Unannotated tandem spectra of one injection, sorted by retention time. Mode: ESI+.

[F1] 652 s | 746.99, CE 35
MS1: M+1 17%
strong (>30%): 610.873 678.344 700.863
medium (5-30%): 264.009 616.137 679.251 687.201 718.343 729.526 730.278 730.895
weak (<5%): 475.261 690.412

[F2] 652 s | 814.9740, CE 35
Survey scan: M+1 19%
strong (>30%): 678.843 741.548 747.143 768.086 768.962
medium (5-30%): 339.196 459.298 475.152 527.464 543.138 561.899 588.168 610.992 613.810 628.896 633.099 636.095 721.831 745.856 781.371 791.671 796.161

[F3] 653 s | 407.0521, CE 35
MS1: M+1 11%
strong (>30%): 339.017
medium (5-30%): 271.087
weak (<5%): 361.133

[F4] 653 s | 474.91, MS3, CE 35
strong (>30%): 339.037 406.938
weak (<5%): 271.251 428.950

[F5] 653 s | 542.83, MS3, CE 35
strong (>30%): 407.044
medium (5-30%): 339.107 474.868 497.060
weak (<5%): 475.486

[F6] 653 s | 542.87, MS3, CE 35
strong (>30%): 407.039
medium (5-30%): 339.060 474.950 497.041

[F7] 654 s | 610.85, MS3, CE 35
strong (>30%): 474.864 542.876 564.897
medium (5-30%): 339.007 407.136
weak (<5%): 271.219

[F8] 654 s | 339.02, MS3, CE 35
strong (>30%): 271.100
weak (<5%): 293.261

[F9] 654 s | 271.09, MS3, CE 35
strong (>30%): 253.072
medium (5-30%): 198.129 200.056 227.099 254.108
weak (<5%): 144.932 209.134 209.999

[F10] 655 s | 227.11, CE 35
strong (>30%): 158.852 209.112 210.025
medium (5-30%): 110.028 137.941 156.074 180.056
weak (<5%): 90.944 191.903 198.174

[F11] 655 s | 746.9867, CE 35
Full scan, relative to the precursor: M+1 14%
strong (>30%): 610.927 700.814
medium (5-30%): 474.846 542.955 564.971 678.930
weak (<5%): 595.548 664.887 686.849 701.446 729.975

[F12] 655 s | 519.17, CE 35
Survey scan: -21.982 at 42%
strong (>30%): 271.076
medium (5-30%): 253.080
weak (<5%): 198.166 254.034 293.055 448.301 501.174 502.265

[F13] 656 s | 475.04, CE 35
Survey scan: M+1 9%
strong (>30%): 339.031 406.953
medium (5-30%): 249.172
weak (<5%): 271.115 429.063

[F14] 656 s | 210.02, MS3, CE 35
strong (>30%): 164.036 191.990
medium (5-30%): 109.904 137.864
weak (<5%): 156.045

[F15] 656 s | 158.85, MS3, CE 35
strong (>30%): 90.880

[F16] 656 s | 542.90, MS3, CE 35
strong (>30%): 406.954
medium (5-30%): 339.003 474.965 496.950

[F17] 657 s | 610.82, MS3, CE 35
strong (>30%): 474.957 543.075 564.983
medium (5-30%): 339.089 406.981 542.417
weak (<5%): 271.148 428.880 497.088 577.751

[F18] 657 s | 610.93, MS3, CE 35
strong (>30%): 474.611 542.969 565.114
medium (5-30%): 339.014 581.846

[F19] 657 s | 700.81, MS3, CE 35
strong (>30%): 588.202 631.334
medium (5-30%): 564.964 581.083

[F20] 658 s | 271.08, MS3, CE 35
strong (>30%): 253.046
medium (5-30%): 198.010 200.090 227.145 254.113
weak (<5%): 145.074 209.063 210.077

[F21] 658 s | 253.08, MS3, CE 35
strong (>30%): 145.913 151.712 153.983 171.052 172.019 173.049 191.884 208.037 209.178 235.283 236.003
medium (5-30%): 180.136 195.814 207.135 209.975 224.917

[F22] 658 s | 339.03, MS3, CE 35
strong (>30%): 271.094
weak (<5%): 293.135

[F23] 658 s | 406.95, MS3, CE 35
strong (>30%): 339.018
medium (5-30%): 271.120
weak (<5%): 360.998

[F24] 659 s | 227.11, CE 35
strong (>30%): 158.853 209.131 210.026
medium (5-30%): 110.013 137.899 156.006 180.057
weak (<5%): 90.862 181.049 192.080

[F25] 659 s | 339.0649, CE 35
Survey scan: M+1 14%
strong (>30%): 271.069
weak (<5%): 293.144

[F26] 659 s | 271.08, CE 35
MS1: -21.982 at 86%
strong (>30%): 253.052 254.048
medium (5-30%): 198.043 200.058 227.142
weak (<5%): 144.960 207.139 209.052 210.118

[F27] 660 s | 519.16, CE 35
strong (>30%): 271.091
medium (5-30%): 253.086
weak (<5%): 198.123 254.136 272.124 293.239 448.352 501.291 502.370

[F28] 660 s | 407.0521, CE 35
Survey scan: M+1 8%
strong (>30%): 339.009
medium (5-30%): 271.210
weak (<5%): 361.060

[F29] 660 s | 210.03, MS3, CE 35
strong (>30%): 109.925 163.964 192.057
medium (5-30%): 137.923

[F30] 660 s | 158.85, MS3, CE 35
strong (>30%): 90.887

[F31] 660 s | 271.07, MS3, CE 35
strong (>30%): 253.080
medium (5-30%): 198.103 200.008 227.151 254.139
weak (<5%): 145.056 207.094 209.116 210.037

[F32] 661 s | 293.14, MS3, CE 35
strong (>30%): 264.084
weak (<5%): 274.876 276.159

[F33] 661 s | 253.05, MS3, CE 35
strong (>30%): 146.027 151.984 172.021 208.022 209.096 225.120 236.018
medium (5-30%): 127.988 144.956 171.057 180.087 182.903 191.972 196.003 206.961 210.209 224.001 235.122
weak (<5%): 143.167 167.887 176.151 226.077

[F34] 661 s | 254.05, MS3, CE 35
strong (>30%): 210.052 236.064
weak (<5%): 126.773 145.996 154.562 161.160 172.906 183.015 191.858 195.893 208.360 224.410 225.052

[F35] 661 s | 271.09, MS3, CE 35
strong (>30%): 253.123 254.102
medium (5-30%): 198.086 200.020 227.051
weak (<5%): 144.970 207.175 209.043 210.070

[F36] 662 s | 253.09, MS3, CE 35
strong (>30%): 112.968 146.003 172.021 196.221 206.984 209.029 209.923 224.008 236.327
medium (5-30%): 127.995 145.050 170.908 172.972 194.119 225.149 226.434 235.105

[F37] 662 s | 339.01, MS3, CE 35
strong (>30%): 271.118
weak (<5%): 293.085

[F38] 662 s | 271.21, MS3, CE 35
strong (>30%): 198.073 253.109 254.061
medium (5-30%): 200.183 227.084
weak (<5%): 145.075 146.221 207.342 209.179 225.203

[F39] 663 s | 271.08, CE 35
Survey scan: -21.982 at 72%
strong (>30%): 253.077
medium (5-30%): 198.106 200.081 227.146 254.053
weak (<5%): 144.946 207.021 208.995 210.135

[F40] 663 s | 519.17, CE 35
strong (>30%): 271.079
medium (5-30%): 253.041
weak (<5%): 198.191 254.130 272.116 293.137 448.287 501.247 502.218

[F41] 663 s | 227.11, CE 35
strong (>30%): 158.939 210.034
medium (5-30%): 109.994 137.876 156.069 180.015 209.053
weak (<5%): 90.892 181.061 192.007

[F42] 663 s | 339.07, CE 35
strong (>30%): 271.093
weak (<5%): 293.092

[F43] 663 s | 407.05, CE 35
strong (>30%): 339.031
medium (5-30%): 271.098
weak (<5%): 287.180 361.094 388.967

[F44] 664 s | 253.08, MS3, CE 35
strong (>30%): 145.940 151.907 171.950 180.000 207.151 208.049 209.129 210.053 225.092 236.099
medium (5-30%): 127.833 145.011 170.897 172.980 182.967 192.004 195.972 224.050 235.098
weak (<5%): 121.255 153.968 181.892

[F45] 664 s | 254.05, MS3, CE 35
strong (>30%): 209.967 235.981
medium (5-30%): 192.087
weak (<5%): 154.977 156.177 182.673

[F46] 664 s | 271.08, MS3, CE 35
strong (>30%): 253.045 254.169
medium (5-30%): 198.089 200.064 227.139
weak (<5%): 145.123 146.073 207.038

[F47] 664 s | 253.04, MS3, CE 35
strong (>30%): 145.202 146.066 170.940 171.896 196.234 209.166 210.028 225.080 235.647
medium (5-30%): 152.218 173.192 180.031 207.118 208.257
weak (<5%): 126.755 127.841 183.098 192.114 236.271

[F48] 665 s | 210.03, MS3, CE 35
strong (>30%): 163.956 192.081
medium (5-30%): 109.924 137.907

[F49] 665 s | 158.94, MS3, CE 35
strong (>30%): 90.879

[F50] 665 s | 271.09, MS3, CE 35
strong (>30%): 253.054 254.069
medium (5-30%): 198.106 200.062 227.055
weak (<5%): 145.001 207.161 209.185 210.051

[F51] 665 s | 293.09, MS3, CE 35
strong (>30%): 264.074
medium (5-30%): 86.251 221.982 276.118
weak (<5%): 211.137 246.171

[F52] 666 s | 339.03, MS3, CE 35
strong (>30%): 271.099
weak (<5%): 293.125

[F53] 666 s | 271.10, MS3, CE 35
strong (>30%): 253.089
medium (5-30%): 198.008 200.085 227.020 254.186
weak (<5%): 145.979 207.154 242.188

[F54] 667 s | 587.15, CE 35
strong (>30%): 519.248
weak (<5%): 391.167 488.862 541.431 563.679

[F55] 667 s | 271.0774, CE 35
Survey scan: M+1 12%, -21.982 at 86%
strong (>30%): 253.044
medium (5-30%): 198.108 200.016 227.075 254.073
weak (<5%): 145.048 207.091 209.189 210.127 225.152

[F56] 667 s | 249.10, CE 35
strong (>30%): 111.924 232.149
medium (5-30%): 160.009 177.984 180.910
weak (<5%): 131.982 231.094

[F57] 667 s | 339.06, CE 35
strong (>30%): 271.082
weak (<5%): 293.034

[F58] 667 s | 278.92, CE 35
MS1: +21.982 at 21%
strong (>30%): 232.842
medium (5-30%): 260.862
weak (<5%): 180.825

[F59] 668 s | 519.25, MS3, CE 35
strong (>30%): 271.169
medium (5-30%): 253.072
weak (<5%): 198.110 254.097 293.022 448.252 501.295 502.270

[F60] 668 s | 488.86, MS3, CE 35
strong (>30%): 391.131
medium (5-30%): 315.819
weak (<5%): 196.588 327.200

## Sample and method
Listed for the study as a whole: food metagenome, blank sample
Mass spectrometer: LTQ-FT (Thermo Fisher Scientific)
This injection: food: Pork sausage Vienna; organism: food metagenome
Study: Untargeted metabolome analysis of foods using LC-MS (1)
